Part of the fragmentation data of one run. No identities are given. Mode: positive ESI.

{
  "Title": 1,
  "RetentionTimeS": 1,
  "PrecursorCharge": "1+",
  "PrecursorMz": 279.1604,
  "msms": [[149.023,1.00],[262.180,0.37],[252.928,0.26],[162.929,0.19],[220.972,0.08],[220.885,0.07],[253.960,0.07],[261.220,0.05],[229.977,0.05]]
}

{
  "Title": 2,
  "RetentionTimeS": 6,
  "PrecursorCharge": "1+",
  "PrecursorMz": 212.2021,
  "msms": [[153.097,1.00],[194.140,0.52],[152.083,0.29],[135.994,0.14],[100.043,0.14],[154.076,0.13],[195.120,0.13],[156.152,0.07],[126.171,0.07],[138.180,0.04]]
}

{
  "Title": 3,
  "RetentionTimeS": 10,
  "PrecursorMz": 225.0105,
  "msms": [[207.154,1.00],[167.062,0.36],[147.194,0.19],[165.080,0.15],[181.073,0.15],[183.149,0.14],[152.118,0.12],[99.126,0.05],[178.198,0.04],[139.082,0.03]]
}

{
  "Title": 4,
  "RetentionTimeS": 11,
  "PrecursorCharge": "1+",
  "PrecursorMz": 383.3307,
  "msms": [[365.261,1.00],[366.309,0.31],[322.931,0.20],[324.945,0.17],[338.856,0.15],[253.266,0.11],[347.662,0.11],[245.257,0.11],[356.849,0.10],[149.094,0.10]]
}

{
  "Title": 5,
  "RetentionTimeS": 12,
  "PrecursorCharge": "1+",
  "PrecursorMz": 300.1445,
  "msms": [[283.255,1.00],[282.186,0.52],[256.156,0.24],[241.080,0.24],[200.008,0.13],[240.240,0.13],[217.088,0.08],[227.843,0.08],[208.186,0.07],[264.245,0.06]]
}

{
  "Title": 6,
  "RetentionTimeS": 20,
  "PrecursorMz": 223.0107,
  "msms": [[164.992,1.00],[205.148,0.62],[206.986,0.23],[197.035,0.16],[182.205,0.13],[147.023,0.11],[162.890,0.11],[179.186,0.09],[155.167,0.09],[187.217,0.08]]
}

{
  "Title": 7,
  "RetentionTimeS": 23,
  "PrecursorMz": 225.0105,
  "msms": [[167.111,1.00],[193.170,0.66],[179.128,0.50],[206.190,0.39],[208.170,0.31],[183.168,0.27],[151.152,0.27],[154.187,0.19],[181.175,0.12],[87.072,0.12]]
}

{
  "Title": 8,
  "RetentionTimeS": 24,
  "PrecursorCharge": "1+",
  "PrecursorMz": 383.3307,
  "msms": [[365.303,1.00],[325.208,0.33],[339.028,0.16],[366.318,0.16],[243.135,0.14],[247.299,0.14],[163.081,0.12],[265.043,0.10],[299.290,0.09],[300.982,0.09]]
}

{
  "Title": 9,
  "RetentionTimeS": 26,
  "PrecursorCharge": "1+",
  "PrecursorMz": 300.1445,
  "msms": [[283.239,1.00],[282.120,0.19],[215.022,0.12],[240.940,0.11],[258.231,0.11],[225.249,0.10],[242.006,0.08],[264.115,0.08],[205.008,0.06],[229.277,0.06]]
}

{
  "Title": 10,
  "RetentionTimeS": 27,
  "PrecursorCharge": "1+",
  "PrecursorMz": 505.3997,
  "msms": [[447.192,1.00],[487.159,0.81],[419.895,0.74],[402.014,0.60],[442.372,0.54],[422.901,0.48],[445.004,0.45],[448.167,0.40],[462.279,0.40],[461.139,0.39]]
}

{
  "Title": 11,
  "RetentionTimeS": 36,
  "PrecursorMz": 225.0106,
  "msms": [[207.167,1.00],[139.145,0.33],[167.190,0.33],[197.122,0.14],[198.228,0.12],[208.254,0.12],[193.249,0.10],[198.906,0.09],[136.859,0.06],[168.200,0.04]]
}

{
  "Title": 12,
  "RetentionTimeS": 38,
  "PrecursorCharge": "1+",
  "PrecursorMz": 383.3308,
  "msms": [[365.344,1.00],[323.080,0.29],[340.171,0.25],[109.092,0.22],[253.195,0.19],[324.906,0.18],[298.993,0.18],[247.201,0.17],[358.011,0.16],[324.128,0.16]]
}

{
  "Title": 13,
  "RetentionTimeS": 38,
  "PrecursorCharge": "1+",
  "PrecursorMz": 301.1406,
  "msms": [[301.144,1.00],[128.954,0.06],[204.940,0.05],[240.232,0.04],[218.866,0.02],[214.852,0.01],[121.900,0.01],[94.062,0.01],[120.842,0.01],[117.039,0.01]]
}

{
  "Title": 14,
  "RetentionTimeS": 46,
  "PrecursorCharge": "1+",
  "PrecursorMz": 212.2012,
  "msms": [[86.120,1.00],[141.142,0.59],[154.096,0.33],[194.167,0.27],[195.185,0.24],[167.165,0.20],[100.096,0.19],[135.097,0.13],[136.092,0.09],[140.185,0.09]]
}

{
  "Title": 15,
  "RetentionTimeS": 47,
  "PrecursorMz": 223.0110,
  "msms": [[205.125,1.00],[165.016,0.67],[149.136,0.39],[163.123,0.29],[177.128,0.24],[150.988,0.15],[196.115,0.13],[195.193,0.12],[109.128,0.12],[108.070,0.12]]
}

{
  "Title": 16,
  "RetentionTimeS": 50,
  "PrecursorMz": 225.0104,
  "msms": [[207.210,1.00],[167.143,0.38],[179.170,0.18],[153.047,0.18],[147.160,0.14],[100.133,0.14],[206.060,0.12],[184.171,0.11],[222.104,0.11],[183.173,0.09]]
}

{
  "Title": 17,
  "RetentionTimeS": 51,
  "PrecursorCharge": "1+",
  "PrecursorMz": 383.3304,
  "msms": [[365.262,1.00],[323.150,0.26],[325.003,0.15],[301.012,0.13],[366.387,0.12],[147.071,0.09],[225.196,0.08],[201.221,0.07],[257.229,0.07],[157.175,0.07]]
}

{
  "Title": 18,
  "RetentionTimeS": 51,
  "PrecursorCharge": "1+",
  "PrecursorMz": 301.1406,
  "msms": [[301.143,1.00],[128.953,0.08],[204.939,0.03],[240.231,0.03],[218.864,0.02],[162.187,0.01],[288.937,0.01],[237.912,0.01],[257.048,0.01],[111.922,0.01]]
}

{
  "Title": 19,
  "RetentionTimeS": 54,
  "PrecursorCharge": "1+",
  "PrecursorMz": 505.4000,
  "msms": [[447.097,1.00],[445.091,0.31],[487.211,0.30],[488.148,0.25],[420.177,0.21],[463.266,0.20],[421.019,0.19],[445.964,0.18],[464.369,0.18],[460.915,0.15]]
}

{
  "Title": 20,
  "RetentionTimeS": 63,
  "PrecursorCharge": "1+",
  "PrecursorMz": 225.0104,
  "msms": [[207.046,1.00],[167.039,0.30],[189.166,0.30],[179.153,0.27],[164.934,0.16],[113.138,0.11],[136.136,0.09],[135.138,0.08],[183.101,0.05],[155.007,0.05]]
}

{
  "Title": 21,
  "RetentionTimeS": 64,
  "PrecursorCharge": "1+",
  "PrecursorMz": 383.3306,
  "msms": [[365.311,1.00],[163.176,0.22],[366.231,0.21],[146.941,0.18],[324.999,0.17],[271.218,0.12],[301.060,0.12],[339.059,0.12],[339.932,0.12],[281.220,0.11]]
}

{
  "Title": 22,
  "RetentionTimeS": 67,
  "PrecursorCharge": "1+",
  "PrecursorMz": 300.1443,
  "msms": [[283.191,1.00],[282.139,0.50],[241.098,0.33],[240.193,0.27],[256.224,0.19],[254.183,0.10],[186.103,0.08],[265.320,0.08],[232.179,0.08],[242.156,0.06]]
}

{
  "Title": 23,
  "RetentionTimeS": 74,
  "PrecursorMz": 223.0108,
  "msms": [[205.174,1.00],[165.070,0.86],[163.158,0.28],[179.084,0.25],[195.215,0.17],[138.179,0.12],[180.082,0.09],[177.205,0.09],[109.136,0.08],[97.113,0.08]]
}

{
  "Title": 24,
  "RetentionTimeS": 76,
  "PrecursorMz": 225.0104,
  "msms": [[207.107,1.00],[166.961,0.77],[165.097,0.52],[197.067,0.19],[139.178,0.17],[99.112,0.15],[155.139,0.15],[181.071,0.13],[151.135,0.12],[179.116,0.10]]
}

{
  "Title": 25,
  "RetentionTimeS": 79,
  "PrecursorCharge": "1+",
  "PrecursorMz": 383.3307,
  "msms": [[365.331,1.00],[383.331,0.69],[323.135,0.23],[247.093,0.16],[281.158,0.14],[191.170,0.13],[243.219,0.12],[257.175,0.11],[308.876,0.10],[374.173,0.09]]
}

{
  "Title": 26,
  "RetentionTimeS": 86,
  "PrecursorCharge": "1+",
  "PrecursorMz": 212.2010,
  "msms": [[153.119,1.00],[154.185,0.42],[140.181,0.33],[141.141,0.28],[194.099,0.18],[195.146,0.14],[171.099,0.13],[169.973,0.12],[123.131,0.11],[101.107,0.07]]
}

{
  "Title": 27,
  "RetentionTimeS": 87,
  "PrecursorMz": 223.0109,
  "msms": [[205.263,1.00],[165.116,0.49],[177.131,0.29],[167.098,0.18],[204.082,0.10],[147.190,0.07],[153.160,0.07],[163.102,0.06],[181.214,0.06],[127.090,0.06]]
}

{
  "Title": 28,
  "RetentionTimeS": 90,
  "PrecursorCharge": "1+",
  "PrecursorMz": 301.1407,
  "msms": [[240.288,1.00],[283.123,0.92],[241.043,0.34],[242.195,0.27],[273.188,0.26],[105.093,0.24],[199.205,0.23],[183.063,0.21],[200.027,0.19],[291.939,0.18]]
}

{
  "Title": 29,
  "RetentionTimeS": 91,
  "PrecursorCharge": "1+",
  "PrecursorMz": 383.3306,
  "msms": [[365.251,1.00],[322.999,0.15],[366.244,0.14],[157.142,0.14],[301.253,0.13],[243.256,0.10],[356.941,0.09],[325.057,0.09],[247.271,0.08],[339.026,0.08]]
}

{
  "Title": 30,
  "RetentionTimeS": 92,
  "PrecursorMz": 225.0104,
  "msms": [[207.198,1.00],[165.168,0.29],[189.223,0.26],[208.267,0.23],[99.127,0.21],[167.000,0.20],[181.184,0.19],[123.059,0.18],[140.177,0.13],[83.112,0.13]]
}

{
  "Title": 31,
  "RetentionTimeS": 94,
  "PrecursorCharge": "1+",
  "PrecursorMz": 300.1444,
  "msms": [[283.258,1.00],[282.195,0.62],[240.954,0.19],[227.165,0.18],[255.997,0.14],[156.173,0.13],[255.262,0.13],[259.238,0.13],[264.226,0.12],[224.135,0.11]]
}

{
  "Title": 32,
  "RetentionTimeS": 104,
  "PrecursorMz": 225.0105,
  "msms": [[207.151,1.00],[166.961,0.49],[179.221,0.42],[189.153,0.42],[181.108,0.35],[197.204,0.32],[139.121,0.29],[111.079,0.18],[137.132,0.17],[81.087,0.17]]
}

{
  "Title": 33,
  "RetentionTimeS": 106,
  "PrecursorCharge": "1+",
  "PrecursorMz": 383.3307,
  "msms": [[365.348,1.00],[323.054,0.22],[325.131,0.16],[366.352,0.12],[347.411,0.11],[301.059,0.11],[295.322,0.10],[298.176,0.09],[285.344,0.09],[321.334,0.08]]
}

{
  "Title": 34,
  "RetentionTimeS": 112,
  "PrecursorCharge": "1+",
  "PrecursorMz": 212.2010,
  "msms": [[140.128,1.00],[126.158,0.54],[155.201,0.33],[156.890,0.26],[142.168,0.25],[167.050,0.24],[136.071,0.22],[55.057,0.15],[123.103,0.12],[195.234,0.09]]
}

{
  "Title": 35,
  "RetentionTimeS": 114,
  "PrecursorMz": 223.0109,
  "msms": [[205.163,1.00],[177.137,0.86],[164.946,0.80],[163.060,0.15],[149.093,0.14],[195.204,0.11],[123.122,0.11],[196.903,0.11],[147.048,0.08],[187.060,0.08]]
}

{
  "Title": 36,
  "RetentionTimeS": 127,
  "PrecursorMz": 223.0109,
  "msms": [[205.147,1.00],[165.052,0.89],[177.095,0.22],[164.177,0.17],[136.926,0.16],[207.087,0.14],[138.137,0.14],[149.094,0.10],[135.990,0.10],[139.098,0.09]]
}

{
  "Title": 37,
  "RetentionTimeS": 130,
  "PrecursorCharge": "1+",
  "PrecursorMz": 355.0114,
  "msms": [[309.038,1.00],[336.959,0.55],[293.037,0.54],[294.929,0.49],[310.129,0.12],[338.220,0.12],[311.044,0.10],[247.123,0.08],[255.212,0.08],[267.031,0.07]]
}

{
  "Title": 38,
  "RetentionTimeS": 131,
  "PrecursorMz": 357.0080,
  "msms": [[311.066,1.00],[339.032,0.91],[297.029,0.76],[295.258,0.38],[340.010,0.16],[298.126,0.15],[283.231,0.15],[225.100,0.15],[312.126,0.14],[247.014,0.13]]
}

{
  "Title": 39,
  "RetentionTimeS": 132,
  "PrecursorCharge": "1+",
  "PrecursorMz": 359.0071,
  "msms": [[341.315,1.00],[313.240,0.78],[299.278,0.49],[297.082,0.38],[342.281,0.34],[315.098,0.22],[312.197,0.19],[340.274,0.19],[317.122,0.17],[300.300,0.16]]
}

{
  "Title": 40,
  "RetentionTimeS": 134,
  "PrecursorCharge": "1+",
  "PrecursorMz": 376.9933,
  "msms": [[331.030,1.00],[359.177,0.18],[316.343,0.08],[317.178,0.08],[341.243,0.06],[332.153,0.04],[320.164,0.04],[338.973,0.04],[330.192,0.03],[279.047,0.03]]
}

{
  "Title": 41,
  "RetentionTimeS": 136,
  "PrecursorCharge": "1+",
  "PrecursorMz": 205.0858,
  "msms": [[146.053,1.00],[160.060,0.61],[119.114,0.41],[106.845,0.38],[176.821,0.30]]
}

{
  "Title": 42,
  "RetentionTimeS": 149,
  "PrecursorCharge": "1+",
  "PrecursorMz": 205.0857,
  "msms": [[205.082,1.00],[164.920,0.70],[188.071,0.67],[146.053,0.34],[145.050,0.27],[160.061,0.25],[162.128,0.18],[116.843,0.14],[106.906,0.13],[189.236,0.12]]
}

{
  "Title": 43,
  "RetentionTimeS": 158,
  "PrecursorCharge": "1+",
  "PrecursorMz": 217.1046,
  "msms": [[158.126,1.00],[199.172,0.85],[172.964,0.48],[114.086,0.24],[175.987,0.23],[152.007,0.14],[117.086,0.14],[151.063,0.07],[135.133,0.06],[171.180,0.06]]
}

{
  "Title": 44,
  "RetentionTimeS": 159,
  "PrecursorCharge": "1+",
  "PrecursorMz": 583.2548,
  "msms": [[297.081,1.00],[566.260,0.14],[501.011,0.13],[565.273,0.11],[296.128,0.11],[299.151,0.10],[295.091,0.07],[298.126,0.05],[515.015,0.05],[539.311,0.04]]
}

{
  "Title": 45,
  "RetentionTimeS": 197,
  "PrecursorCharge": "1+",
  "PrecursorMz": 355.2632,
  "msms": [[337.241,1.00],[319.224,0.46],[241.258,0.24],[338.404,0.24],[229.128,0.21],[213.237,0.17],[299.305,0.16],[227.233,0.13],[295.216,0.13],[255.206,0.12]]
}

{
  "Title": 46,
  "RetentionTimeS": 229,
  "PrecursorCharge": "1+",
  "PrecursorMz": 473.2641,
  "msms": [[417.331,1.00],[455.263,0.48],[413.224,0.31],[437.382,0.22],[429.180,0.21],[415.137,0.21],[357.186,0.17],[391.144,0.15],[421.834,0.10],[353.130,0.10]]
}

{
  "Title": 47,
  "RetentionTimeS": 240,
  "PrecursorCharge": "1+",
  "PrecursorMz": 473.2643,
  "msms": [[417.239,1.00],[455.228,0.66],[413.082,0.37],[415.048,0.36],[437.257,0.32],[454.439,0.25],[456.231,0.22],[428.821,0.18],[357.224,0.14],[314.326,0.10]]
}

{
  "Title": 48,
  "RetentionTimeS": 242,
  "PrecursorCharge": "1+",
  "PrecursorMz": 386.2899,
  "msms": [[327.267,1.00],[183.231,0.52],[368.228,0.41],[328.336,0.29],[85.051,0.18],[189.175,0.18],[95.120,0.18],[207.120,0.16],[369.312,0.12],[350.283,0.07]]
}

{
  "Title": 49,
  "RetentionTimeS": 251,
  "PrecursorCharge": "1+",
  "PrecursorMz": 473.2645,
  "msms": [[417.218,1.00],[455.321,0.67],[415.052,0.46],[413.281,0.27],[429.183,0.26],[437.269,0.24],[361.227,0.16],[373.241,0.14],[385.312,0.13],[458.871,0.12]]
}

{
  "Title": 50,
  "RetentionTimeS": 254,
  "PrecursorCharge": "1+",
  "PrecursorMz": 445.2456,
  "msms": [[429.051,1.00],[427.354,0.57],[409.291,0.26],[387.144,0.17],[385.167,0.17],[362.987,0.09],[401.985,0.08],[402.944,0.07],[436.791,0.05],[298.928,0.05]]
}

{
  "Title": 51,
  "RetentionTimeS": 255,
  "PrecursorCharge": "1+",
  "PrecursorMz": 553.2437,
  "msms": [[495.026,1.00],[535.360,0.33],[493.244,0.20],[553.244,0.13],[508.818,0.13],[471.095,0.12],[544.824,0.08],[415.806,0.06],[468.343,0.05],[469.111,0.05]]
}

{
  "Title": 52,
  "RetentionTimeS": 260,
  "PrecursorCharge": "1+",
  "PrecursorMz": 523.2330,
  "msms": [[465.158,1.00],[505.502,0.38],[463.124,0.29],[479.165,0.21],[441.873,0.21],[385.178,0.18],[440.957,0.16],[464.080,0.14],[437.912,0.12],[480.852,0.11]]
}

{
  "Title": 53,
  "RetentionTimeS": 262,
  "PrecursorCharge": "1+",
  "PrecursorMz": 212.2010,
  "msms": [[194.111,1.00],[140.182,0.37],[195.248,0.29],[81.037,0.22],[127.062,0.19],[126.168,0.14],[123.141,0.14],[83.080,0.12],[179.184,0.10],[178.195,0.08]]
}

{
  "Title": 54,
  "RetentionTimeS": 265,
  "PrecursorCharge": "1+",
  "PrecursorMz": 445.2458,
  "msms": [[427.323,1.00],[128.953,0.68],[409.308,0.68],[341.017,0.58],[385.311,0.46],[204.939,0.40],[359.028,0.34],[387.206,0.27],[322.127,0.26],[302.101,0.26]]
}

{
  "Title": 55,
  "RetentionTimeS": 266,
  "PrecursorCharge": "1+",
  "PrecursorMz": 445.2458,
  "msms": [[429.111,1.00],[427.298,0.62],[409.397,0.36],[386.954,0.25],[385.040,0.16],[362.873,0.11],[381.387,0.07],[341.110,0.06],[401.165,0.06],[436.796,0.06]]
}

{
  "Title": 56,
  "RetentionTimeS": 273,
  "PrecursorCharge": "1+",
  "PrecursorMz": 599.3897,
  "msms": [[298.225,1.00],[541.253,0.71],[499.430,0.44],[385.345,0.32],[581.221,0.26],[555.381,0.21],[590.675,0.16],[539.371,0.15],[216.234,0.14],[540.428,0.14]]
}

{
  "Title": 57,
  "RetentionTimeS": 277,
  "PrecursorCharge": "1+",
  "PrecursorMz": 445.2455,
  "msms": [[427.255,1.00],[429.146,0.74],[409.329,0.41],[363.048,0.20],[385.269,0.17],[428.344,0.16],[387.159,0.15],[399.361,0.13],[329.271,0.06],[341.164,0.06]]
}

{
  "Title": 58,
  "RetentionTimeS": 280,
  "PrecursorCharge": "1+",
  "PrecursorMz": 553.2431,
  "msms": [[535.408,1.00],[495.236,0.63],[493.241,0.40],[494.314,0.17],[509.089,0.13],[491.075,0.12],[371.436,0.11],[509.879,0.09],[470.767,0.09],[405.299,0.09]]
}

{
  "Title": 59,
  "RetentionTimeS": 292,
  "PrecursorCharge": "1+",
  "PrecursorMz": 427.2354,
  "msms": [[409.300,1.00],[410.302,0.32],[129.063,0.27],[369.176,0.26],[287.222,0.23],[111.106,0.20],[383.200,0.20],[345.089,0.19],[399.370,0.18],[391.256,0.16]]
}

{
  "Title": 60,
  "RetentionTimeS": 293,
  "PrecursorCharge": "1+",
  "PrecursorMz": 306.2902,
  "msms": [[288.317,1.00],[289.148,0.50],[261.131,0.22],[221.109,0.21],[262.298,0.19],[181.938,0.18],[194.237,0.14],[225.060,0.14],[247.179,0.12],[248.997,0.11]]
}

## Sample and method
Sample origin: Homo sapiens
Mass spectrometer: LTQ Velos ETD
Method: LC-MS/MS lipidomics positive mode
Material: blood plasma
Clinical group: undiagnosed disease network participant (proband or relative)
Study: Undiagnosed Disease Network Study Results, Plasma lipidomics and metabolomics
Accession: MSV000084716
